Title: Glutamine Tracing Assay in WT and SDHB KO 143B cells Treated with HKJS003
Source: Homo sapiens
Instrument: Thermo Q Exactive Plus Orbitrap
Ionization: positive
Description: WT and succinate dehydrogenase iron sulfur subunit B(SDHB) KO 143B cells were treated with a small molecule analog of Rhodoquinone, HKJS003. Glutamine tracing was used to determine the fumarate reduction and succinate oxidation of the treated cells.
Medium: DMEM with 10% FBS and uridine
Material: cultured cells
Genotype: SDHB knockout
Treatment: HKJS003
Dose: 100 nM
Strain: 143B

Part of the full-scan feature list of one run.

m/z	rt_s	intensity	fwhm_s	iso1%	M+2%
203.053	432	5.9e5	17	-	-
344.134	432	1.2e5	10	-	-
165.051	432	1.0e5	12	-	-
291.146	432	8.4e4	20	-	-
180.102	432	4.9e4	46	-	-
339.265	432	4.1e4	23	-	-
255.196	432	4.0e4	17	-	-
324.217	432	3.6e4	9	-	-
168.068	432	2.8e4	10	-	-
167.154	434	6.1e5	115	15	-
83.061	434	4.6e5	12	-	-
416.374	434	9.8e4	56	-	-
428.276	434	9.1e4	52	-	-
140.082	434	6.3e4	53	-	-
366.116	434	6.0e4	10	-	-
103.039	434	5.2e4	14	-	-
138.066	434	4.2e4	12	-	-
420.332	434	3.9e4	32	-	-
168.139	434	3.8e4	33	-	-
232.170	434	3.4e4	10	-	-
215.984	434	2.9e4	6	-	-
162.121	435	2.0e5	10	-	-
82.945	435	1.0e5	25	-	-
96.922	435	7.9e4	14	-	-
162.123	435	7.4e4	14	-	-
105.045	435	7.2e4	12	-	-
280.043	435	6.6e4	7	-	-
560.471	435	6.4e4	23	-	-
121.975	435	5.5e4	16	-	-
211.144	435	3.9e4	12	-	-
87.045	435	3.8e4	16	-	-
80.948	436	2.5e5	29	-	-
256.119	436	1.6e5	12	-	-
179.106	436	1.6e5	14	-	-
350.327	436	8.3e4	32	-	-
256.157	436	8.1e4	13	-	-
292.036	436	7.5e4	14	-	-
294.033	436	5.7e4	10	-	-
202.082	436	4.9e4	9	-	-
241.180	436	4.4e4	43	-	-
